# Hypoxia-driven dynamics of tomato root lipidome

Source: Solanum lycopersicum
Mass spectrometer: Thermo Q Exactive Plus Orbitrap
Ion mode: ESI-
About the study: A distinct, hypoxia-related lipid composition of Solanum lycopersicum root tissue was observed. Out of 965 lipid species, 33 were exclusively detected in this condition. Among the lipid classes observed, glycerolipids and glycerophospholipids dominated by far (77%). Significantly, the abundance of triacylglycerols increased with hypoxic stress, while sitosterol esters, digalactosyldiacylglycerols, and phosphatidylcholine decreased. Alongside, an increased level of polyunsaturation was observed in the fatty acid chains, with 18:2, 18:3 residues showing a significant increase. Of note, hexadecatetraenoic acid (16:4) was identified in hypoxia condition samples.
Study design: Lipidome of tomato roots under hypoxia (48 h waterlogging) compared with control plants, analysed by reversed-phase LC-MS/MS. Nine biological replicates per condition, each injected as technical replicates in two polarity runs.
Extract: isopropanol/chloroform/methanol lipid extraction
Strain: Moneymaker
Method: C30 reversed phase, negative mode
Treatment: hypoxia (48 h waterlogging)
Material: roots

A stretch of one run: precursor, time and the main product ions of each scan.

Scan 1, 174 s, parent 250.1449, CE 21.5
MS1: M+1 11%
m/z, rel_int
85.028, 0.016
103.919, 0.040
129.018, 0.067
165.821, 0.017
204.980, 0.019
250.145, 1.000

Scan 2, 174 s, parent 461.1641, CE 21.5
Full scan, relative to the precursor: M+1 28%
m/z, rel_int
102.879, 0.028
116.927, 0.217
161.124, 0.029
261.088, 0.030
291.781, 0.028
340.143, 0.031
461.164, 1.000

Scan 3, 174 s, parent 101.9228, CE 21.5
m/z, rel_int
99.924, 1.000
101.923, 0.377

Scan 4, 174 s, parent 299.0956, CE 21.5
m/z, rel_int
55.057, 0.016
59.012, 0.020
90.922, 0.028
99.924, 0.020
106.089, 0.015
116.927, 0.170
134.939, 0.015
155.165, 0.019
213.229, 0.017
240.825, 0.020
255.105, 0.036
270.933, 0.017
299.096, 1.000

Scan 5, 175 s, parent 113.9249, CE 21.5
m/z, rel_int
68.994, 0.251
69.998, 0.211
97.930, 0.100
113.925, 1.000

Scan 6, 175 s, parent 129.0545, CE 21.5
m/z, rel_int
70.918, 0.223
85.028, 0.262
99.924, 1.000
129.055, 0.570

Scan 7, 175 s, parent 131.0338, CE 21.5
m/z, rel_int
85.064, 0.068
87.044, 0.209
99.924, 0.361
113.925, 1.000
131.034, 0.123

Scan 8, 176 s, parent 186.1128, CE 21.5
m/z, rel_int
57.056, 0.026
69.010, 0.710
125.096, 0.693
127.888, 0.033
139.888, 0.031
141.904, 0.032
142.095, 0.042
142.897, 0.067
147.050, 0.027
158.892, 0.059
186.113, 1.000

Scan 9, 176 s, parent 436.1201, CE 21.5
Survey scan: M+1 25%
m/z, rel_int
99.924, 1.000
100.932, 0.303
115.919, 0.358
144.923, 0.639
192.059, 0.176
391.122, 0.879

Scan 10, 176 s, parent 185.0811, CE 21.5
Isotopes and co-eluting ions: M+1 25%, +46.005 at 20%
m/z, rel_int
60.891, 0.075
99.924, 0.115
124.053, 0.062
125.096, 0.301
132.908, 0.069
138.889, 0.086
140.899, 0.198
141.091, 1.000
153.854, 0.071
156.100, 0.082
156.894, 0.438
185.081, 0.704

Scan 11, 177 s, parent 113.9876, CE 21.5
m/z, rel_int
68.994, 1.000
69.998, 0.913
97.930, 0.427
102.110, 0.035
113.988, 0.164

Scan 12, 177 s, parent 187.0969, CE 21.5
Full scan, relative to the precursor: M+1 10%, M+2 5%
m/z, rel_int
94.057, 0.018
95.102, 0.017
97.930, 0.026
98.938, 0.020
99.925, 0.034
113.925, 0.049
115.919, 0.045
116.928, 0.032
125.096, 0.518
126.099, 0.043
142.898, 0.024
143.897, 0.035
158.892, 0.063
159.893, 0.076
169.086, 0.026
187.097, 1.000

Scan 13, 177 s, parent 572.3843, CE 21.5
m/z, rel_int
56.930, 0.066
70.960, 0.194
97.861, 0.032
130.863, 0.031
287.286, 0.429
288.293, 0.074
317.169, 0.033
512.362, 1.000
513.368, 0.199

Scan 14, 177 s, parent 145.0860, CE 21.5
m/z, rel_int
69.994, 0.080
99.924, 0.088
100.932, 0.737
101.933, 0.086
115.919, 1.000
116.919, 0.109
116.927, 0.053

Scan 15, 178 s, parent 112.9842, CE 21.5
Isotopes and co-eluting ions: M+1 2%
m/z, rel_int
68.994, 1.000
69.047, 0.059
112.984, 0.086

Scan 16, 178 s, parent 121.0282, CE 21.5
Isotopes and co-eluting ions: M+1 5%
m/z, rel_int
94.029, 0.027
100.924, 0.013
114.871, 0.013
118.049, 0.016
121.028, 1.000

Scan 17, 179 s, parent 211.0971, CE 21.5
m/z, rel_int
108.932, 0.144
116.929, 0.700
167.107, 1.000
178.857, 0.167
211.097, 0.590

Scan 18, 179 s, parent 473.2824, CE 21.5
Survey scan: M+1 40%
m/z, rel_int
59.054, 0.019
70.962, 0.119
94.095, 0.020
162.833, 0.021
191.168, 0.021
279.898, 0.023
444.830, 0.022
473.283, 1.000

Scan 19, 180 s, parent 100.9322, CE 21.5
m/z, rel_int
83.929, 0.007
100.932, 1.000

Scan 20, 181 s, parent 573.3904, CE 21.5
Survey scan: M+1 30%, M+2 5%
m/z, rel_int
57.042, 0.057
288.293, 0.405
513.369, 1.000

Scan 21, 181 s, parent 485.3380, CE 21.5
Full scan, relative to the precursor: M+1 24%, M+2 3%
m/z, rel_int
196.038, 0.037
288.293, 1.000
485.338, 0.498

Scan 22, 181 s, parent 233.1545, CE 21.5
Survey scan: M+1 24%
m/z, rel_int
83.013, 0.006
83.049, 0.011
99.007, 0.011
111.007, 0.011
129.018, 0.020
188.942, 0.024
233.154, 1.000

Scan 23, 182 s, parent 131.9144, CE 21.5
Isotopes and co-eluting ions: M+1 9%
m/z, rel_int
99.924, 0.083
100.932, 0.047
115.919, 1.000

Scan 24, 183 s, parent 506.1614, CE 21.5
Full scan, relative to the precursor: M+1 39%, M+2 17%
m/z, rel_int
60.034, 0.053
94.121, 0.061
99.924, 0.533
100.932, 0.099
115.919, 0.329
116.927, 0.080
144.922, 0.319
213.809, 0.082
281.249, 1.000
292.163, 0.071
340.777, 0.070
342.828, 0.072
461.163, 0.645

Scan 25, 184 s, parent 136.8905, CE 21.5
m/z, rel_int
52.973, 0.041
54.010, 0.033
93.033, 0.224
136.890, 1.000

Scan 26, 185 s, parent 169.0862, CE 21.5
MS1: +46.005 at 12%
m/z, rel_int
52.994, 0.039
53.948, 0.031
71.049, 0.057
97.064, 0.055
125.060, 0.076
125.096, 1.000
169.086, 0.407

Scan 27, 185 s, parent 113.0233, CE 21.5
m/z, rel_int
68.994, 1.000

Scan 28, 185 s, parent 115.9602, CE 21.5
m/z, rel_int
70.836, 0.101
99.924, 1.000

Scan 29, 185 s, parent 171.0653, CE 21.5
m/z, rel_int
54.056, 0.090
56.920, 0.082
69.994, 0.490
69.999, 0.639
97.930, 0.157
113.925, 0.190
115.920, 0.125
127.075, 1.000
127.111, 0.124
171.066, 0.436

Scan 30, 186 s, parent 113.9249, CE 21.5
m/z, rel_int
68.994, 0.172
69.998, 0.175
97.930, 0.121
113.925, 1.000

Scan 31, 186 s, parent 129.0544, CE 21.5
m/z, rel_int
74.102, 0.273
84.983, 0.382
85.028, 0.672
99.924, 1.000
129.055, 0.721

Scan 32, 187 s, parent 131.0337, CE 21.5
m/z, rel_int
85.064, 0.153
87.044, 0.531
98.938, 0.051
99.924, 0.469
113.925, 1.000
131.034, 0.237

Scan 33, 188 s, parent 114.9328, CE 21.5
m/z, rel_int
68.994, 0.082
70.884, 0.020
70.889, 0.041
97.930, 0.090
99.924, 0.661
114.933, 1.000

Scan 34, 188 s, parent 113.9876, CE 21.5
m/z, rel_int
66.056, 0.040
68.994, 0.972
69.012, 1.000
69.998, 0.993
97.930, 0.646
113.988, 0.193

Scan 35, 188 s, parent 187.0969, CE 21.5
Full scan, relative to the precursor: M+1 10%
m/z, rel_int
59.012, 0.034
97.930, 0.031
98.938, 0.040
99.925, 0.044
100.932, 0.030
113.925, 0.095
115.919, 0.044
116.927, 0.062
125.060, 0.017
125.096, 0.484
126.099, 0.029
142.897, 0.034
142.912, 0.025
143.898, 0.083
158.892, 0.051
159.893, 0.083
187.097, 1.000

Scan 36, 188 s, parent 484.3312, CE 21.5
m/z, rel_int
196.037, 0.070
287.286, 1.000
288.293, 0.133
484.332, 0.803

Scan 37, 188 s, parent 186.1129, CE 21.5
m/z, rel_int
99.925, 0.039
125.096, 0.623
126.932, 0.028
142.095, 0.035
142.897, 0.041
158.892, 0.081
175.011, 0.031
186.113, 1.000

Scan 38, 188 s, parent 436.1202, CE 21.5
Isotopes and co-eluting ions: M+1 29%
m/z, rel_int
54.894, 0.046
69.003, 1.000
69.007, 0.398
90.891, 0.045
99.924, 0.592
100.932, 0.163
115.919, 0.300
116.927, 0.070
144.922, 0.358
162.909, 0.060
255.033, 0.093
391.123, 0.526
419.905, 0.053

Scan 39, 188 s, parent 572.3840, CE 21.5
m/z, rel_int
56.930, 0.049
70.001, 0.250
287.286, 0.369
288.292, 0.115
512.363, 1.000
513.370, 0.339

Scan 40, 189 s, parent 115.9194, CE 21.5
m/z, rel_int
70.908, 0.016
99.924, 0.112
115.919, 1.000

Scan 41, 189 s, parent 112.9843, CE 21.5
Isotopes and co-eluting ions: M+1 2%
m/z, rel_int
68.994, 1.000
69.047, 0.066
112.984, 0.098

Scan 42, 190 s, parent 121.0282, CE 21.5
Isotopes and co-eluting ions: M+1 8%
m/z, rel_int
69.992, 0.136
69.996, 0.038
94.028, 0.024
121.028, 1.000

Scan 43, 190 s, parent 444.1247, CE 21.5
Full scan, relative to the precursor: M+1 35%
m/z, rel_int
99.924, 0.521
100.932, 0.119
115.920, 0.326
144.922, 0.455
399.127, 1.000

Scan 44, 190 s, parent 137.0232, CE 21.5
m/z, rel_int
93.033, 0.910
99.924, 0.164
137.024, 1.000

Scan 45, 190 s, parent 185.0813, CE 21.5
m/z, rel_int
78.089, 0.087
99.924, 0.085
123.080, 0.102
125.096, 0.221
140.899, 0.219
141.091, 1.000
156.894, 0.291
185.081, 0.760

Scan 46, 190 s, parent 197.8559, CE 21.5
m/z, rel_int
92.076, 0.033
129.162, 0.036
153.091, 0.044
197.856, 1.000

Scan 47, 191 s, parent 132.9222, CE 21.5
m/z, rel_int
100.932, 0.092
115.919, 1.000
116.920, 0.042
132.922, 0.168

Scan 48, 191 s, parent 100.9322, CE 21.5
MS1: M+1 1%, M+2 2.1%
m/z, rel_int
99.924, 0.307
100.925, 0.332
100.932, 1.000
100.967, 0.005

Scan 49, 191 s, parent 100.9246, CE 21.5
m/z, rel_int
70.993, 0.034
83.929, 0.016
100.925, 1.000

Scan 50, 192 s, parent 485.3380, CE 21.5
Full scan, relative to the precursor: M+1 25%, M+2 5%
m/z, rel_int
53.928, 0.045
196.037, 0.071
288.293, 1.000
485.338, 0.821

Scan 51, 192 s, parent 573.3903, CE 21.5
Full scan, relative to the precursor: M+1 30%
m/z, rel_int
57.042, 0.057
288.293, 0.324
513.369, 1.000

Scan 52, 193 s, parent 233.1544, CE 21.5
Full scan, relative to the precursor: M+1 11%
m/z, rel_int
57.033, 0.008
83.049, 0.011
88.126, 0.007
111.007, 0.010
129.018, 0.010
159.065, 0.009
188.942, 0.013
233.154, 1.000

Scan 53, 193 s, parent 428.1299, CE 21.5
m/z, rel_int
58.905, 0.120
89.936, 0.111
99.925, 0.145
115.919, 0.347
116.927, 0.208
300.795, 0.137
383.151, 0.155
399.125, 0.143
402.152, 1.000
404.141, 0.122
428.131, 0.844

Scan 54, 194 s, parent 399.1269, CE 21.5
m/z, rel_int
60.023, 0.018
112.106, 0.019
221.808, 0.022
293.324, 0.021
381.121, 0.027
399.127, 1.000

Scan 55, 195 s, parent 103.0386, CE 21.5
m/z, rel_int
57.033, 0.280
59.012, 0.062
70.996, 0.315
99.924, 0.167
100.924, 1.000
103.038, 0.240

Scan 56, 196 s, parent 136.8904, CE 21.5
m/z, rel_int
70.046, 0.232
93.033, 0.151
136.891, 1.000

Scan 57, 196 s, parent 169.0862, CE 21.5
m/z, rel_int
56.987, 0.040
68.078, 0.036
70.945, 0.164
71.048, 0.050
100.971, 0.046
125.059, 0.069
125.096, 1.000
128.139, 0.041
144.059, 0.040
169.086, 0.369

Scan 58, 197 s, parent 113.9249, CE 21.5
m/z, rel_int
68.994, 0.178
69.998, 0.149
97.930, 0.119
113.925, 1.000

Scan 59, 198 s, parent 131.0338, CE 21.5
m/z, rel_int
65.067, 0.037
70.904, 0.157
70.908, 0.090
85.065, 0.061
87.044, 0.289
98.938, 0.066
99.924, 0.535
113.023, 0.066
113.925, 1.000
131.033, 0.075

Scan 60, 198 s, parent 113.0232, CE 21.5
m/z, rel_int
68.994, 1.000

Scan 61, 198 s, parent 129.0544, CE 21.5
m/z, rel_int
65.886, 0.226
84.937, 0.417
84.984, 0.248
85.028, 0.358
99.924, 1.000
129.054, 0.570

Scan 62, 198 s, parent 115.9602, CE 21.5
m/z, rel_int
71.025, 0.085
99.924, 1.000
115.961, 0.048

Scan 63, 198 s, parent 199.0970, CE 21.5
m/z, rel_int
96.925, 0.519
97.929, 0.180
99.925, 0.248
107.031, 0.133
110.941, 0.572
152.915, 0.284
154.931, 0.204
155.107, 0.881
156.894, 0.291
199.097, 1.000

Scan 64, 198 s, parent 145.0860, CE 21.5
m/z, rel_int
99.924, 0.114
100.932, 0.914
101.932, 0.109
115.919, 1.000
116.919, 0.102
116.927, 0.050

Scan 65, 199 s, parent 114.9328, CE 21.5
m/z, rel_int
68.994, 0.084
97.930, 0.094
99.924, 0.758
114.933, 1.000

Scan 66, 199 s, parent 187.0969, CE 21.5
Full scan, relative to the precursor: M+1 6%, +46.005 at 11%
m/z, rel_int
53.927, 0.020
89.049, 0.016
98.938, 0.033
99.924, 0.074
100.932, 0.021
113.925, 0.100
115.919, 0.052
116.927, 0.056
125.096, 0.478
126.099, 0.025
142.897, 0.037
142.928, 0.027
143.106, 0.019
143.898, 0.054
158.892, 0.068
159.893, 0.059
187.097, 1.000

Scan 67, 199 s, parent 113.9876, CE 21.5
m/z, rel_int
52.975, 0.038
68.994, 1.000
69.998, 0.850
97.930, 0.588
113.988, 0.201

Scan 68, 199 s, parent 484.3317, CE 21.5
m/z, rel_int
69.010, 0.272
69.014, 0.182
196.038, 0.080
287.286, 1.000
288.292, 0.101
484.332, 0.919

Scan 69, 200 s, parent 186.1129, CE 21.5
m/z, rel_int
99.924, 0.043
125.096, 0.490
141.904, 0.038
142.897, 0.053
158.892, 0.060
173.183, 0.028
186.113, 1.000

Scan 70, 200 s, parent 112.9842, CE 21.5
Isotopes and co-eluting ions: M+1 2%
m/z, rel_int
68.994, 1.000
112.984, 0.094

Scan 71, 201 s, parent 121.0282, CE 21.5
m/z, rel_int
60.906, 0.014
100.924, 0.021
121.028, 1.000

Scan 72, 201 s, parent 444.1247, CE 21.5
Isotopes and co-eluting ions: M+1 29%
m/z, rel_int
69.001, 0.121
69.005, 0.915
71.881, 0.032
80.938, 0.040
81.041, 0.034
87.122, 0.038
99.924, 0.643
100.932, 0.149
115.919, 0.283
144.922, 0.405
153.002, 0.037
282.012, 0.037
379.463, 0.036
399.127, 1.000
400.132, 0.068

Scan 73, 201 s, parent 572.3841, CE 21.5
m/z, rel_int
56.931, 0.053
224.069, 0.031
287.286, 0.350
288.292, 0.083
512.363, 1.000
513.369, 0.375

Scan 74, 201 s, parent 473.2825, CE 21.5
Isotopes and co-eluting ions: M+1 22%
m/z, rel_int
53.002, 0.015
54.998, 0.016
69.935, 0.189
131.970, 0.015
210.198, 0.016
431.949, 0.017
473.283, 1.000
